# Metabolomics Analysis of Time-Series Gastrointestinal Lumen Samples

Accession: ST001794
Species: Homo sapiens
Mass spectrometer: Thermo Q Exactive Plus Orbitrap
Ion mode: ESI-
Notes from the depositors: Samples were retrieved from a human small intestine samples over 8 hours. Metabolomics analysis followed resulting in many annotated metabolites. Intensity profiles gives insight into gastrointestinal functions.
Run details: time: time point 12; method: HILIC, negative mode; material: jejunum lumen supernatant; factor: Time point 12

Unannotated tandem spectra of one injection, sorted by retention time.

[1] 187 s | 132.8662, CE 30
50.8546 2
64.5787 2
66.5289 2
80.4106 2
101.7810 2
106.0779 2
116.7823 2
120.6809 2
132.8662 100

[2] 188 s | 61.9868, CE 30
61.9868 100

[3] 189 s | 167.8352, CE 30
60.9936 1
100.9907 1
132.8367 1
132.8662 100
141.0193 1
167.8352 22

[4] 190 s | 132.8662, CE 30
50.7500 2
51.0947 1
54.3245 2
121.1050 2
132.8661 100

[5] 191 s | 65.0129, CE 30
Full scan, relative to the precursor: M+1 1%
64.0050 2
64.9443 2
65.0129 100

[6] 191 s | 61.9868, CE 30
61.9868 100

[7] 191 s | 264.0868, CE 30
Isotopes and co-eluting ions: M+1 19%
82.0284 10
162.0679 13
176.0704 14
220.0965 100
264.0875 51

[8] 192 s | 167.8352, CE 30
64.0539 1
67.9490 1
129.9550 1
132.8662 100
167.8353 18

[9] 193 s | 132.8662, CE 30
69.1255 2
111.1831 2
132.8662 100

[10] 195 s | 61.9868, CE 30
61.9868 100

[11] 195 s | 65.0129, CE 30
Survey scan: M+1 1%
57.6864 1
65.0129 100

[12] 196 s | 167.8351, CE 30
85.0247 1
126.8601 1
132.8662 100
167.8351 23

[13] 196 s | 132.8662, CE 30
66.8178 2
115.0022 2
126.4073 2
128.2414 2
132.8662 100

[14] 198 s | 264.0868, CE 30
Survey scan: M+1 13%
149.0593 8
162.0679 11
176.0703 25
190.0497 7
191.0704 9
201.0469 7
204.0650 19
220.0967 100
260.9701 5
264.0878 57

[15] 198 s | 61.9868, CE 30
61.9868 100

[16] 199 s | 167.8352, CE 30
53.0695 1
96.8629 1
132.8662 100
167.8350 19

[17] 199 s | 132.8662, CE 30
62.2427 2
64.1789 2
83.3928 2
84.0202 3
132.8662 100

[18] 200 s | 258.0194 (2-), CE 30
59.0594 5
71.4653 5
79.9558 100
82.9983 5
88.5825 4
110.4389 5
200.3453 16
203.2819 4
209.9629 5
210.5287 90
218.0418 35
218.5433 5
219.8448 11
221.8410 35
258.0187 57
421.0584 10
435.0721 18
493.7834 5
498.1938 5

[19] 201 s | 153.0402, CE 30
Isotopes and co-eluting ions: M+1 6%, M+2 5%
83.0237 46
109.0280 40
109.0477 21
133.0083 100

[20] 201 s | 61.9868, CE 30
61.9868 100

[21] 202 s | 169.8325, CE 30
105.4563 1
132.8663 33
134.8638 100
165.5607 1
169.8328 27

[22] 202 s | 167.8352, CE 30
132.8662 100
144.0118 1
155.1809 1
167.8353 19

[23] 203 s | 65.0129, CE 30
64.0051 2
65.0129 100

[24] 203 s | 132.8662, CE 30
51.2438 2
53.3478 2
85.0165 2
108.4861 2
110.3022 2
114.9014 2
132.8662 100

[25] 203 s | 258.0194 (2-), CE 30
52.5421 3
54.2734 3
55.0217 3
65.4873 3
79.9557 100
80.4583 4
86.7797 3
89.3172 4
96.2880 3
105.5857 4
180.2812 3
200.3500 8
210.5289 73
211.0300 8
218.0399 27
219.8444 7
221.8411 23
228.8471 4
258.0195 62
306.3363 4
435.0758 17
436.0808 5

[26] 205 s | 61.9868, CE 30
61.9868 100

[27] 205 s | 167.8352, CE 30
85.9633 1
132.8662 100
167.8351 20

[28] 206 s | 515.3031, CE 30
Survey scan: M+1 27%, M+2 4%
51.0137 1
89.9392 1
96.9582 1
114.1238 1
234.1178 1
234.1488 1
317.0059 1
323.2925 1
515.3030 100

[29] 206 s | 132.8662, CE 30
75.7067 2
82.6703 2
90.0416 2
100.9282 2
132.8662 100

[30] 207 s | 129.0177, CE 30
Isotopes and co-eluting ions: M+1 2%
52.7613 59
53.9452 58
59.1608 61
67.6071 56
75.3218 62
84.5897 62
85.0278 100

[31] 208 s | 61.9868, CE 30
61.9868 100

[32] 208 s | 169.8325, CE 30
84.0076 5
91.0725 1
109.0376 1
126.0544 8
132.8663 32
134.8637 100
169.8325 28

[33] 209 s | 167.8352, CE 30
58.4643 1
111.1902 1
122.6903 1
132.8662 100
159.7439 1
167.8350 22

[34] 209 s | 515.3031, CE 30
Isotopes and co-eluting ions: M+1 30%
57.2552 3
86.8876 1
213.1622 1
515.3029 100

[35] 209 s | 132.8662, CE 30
56.9260 2
85.9973 3
115.0019 3
122.9034 2
123.9471 2
132.8662 100

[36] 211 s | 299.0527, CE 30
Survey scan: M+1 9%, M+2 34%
62.9467 89
255.1139 100

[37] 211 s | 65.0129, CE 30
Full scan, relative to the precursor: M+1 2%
64.0050 2
64.9444 1
65.0129 100

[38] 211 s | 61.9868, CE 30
61.9868 100

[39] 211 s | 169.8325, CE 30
84.0075 2
126.0539 2
132.8662 31
134.8637 100
137.0992 1
169.8325 29

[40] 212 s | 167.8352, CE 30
132.8405 1
132.8662 100
167.8351 18
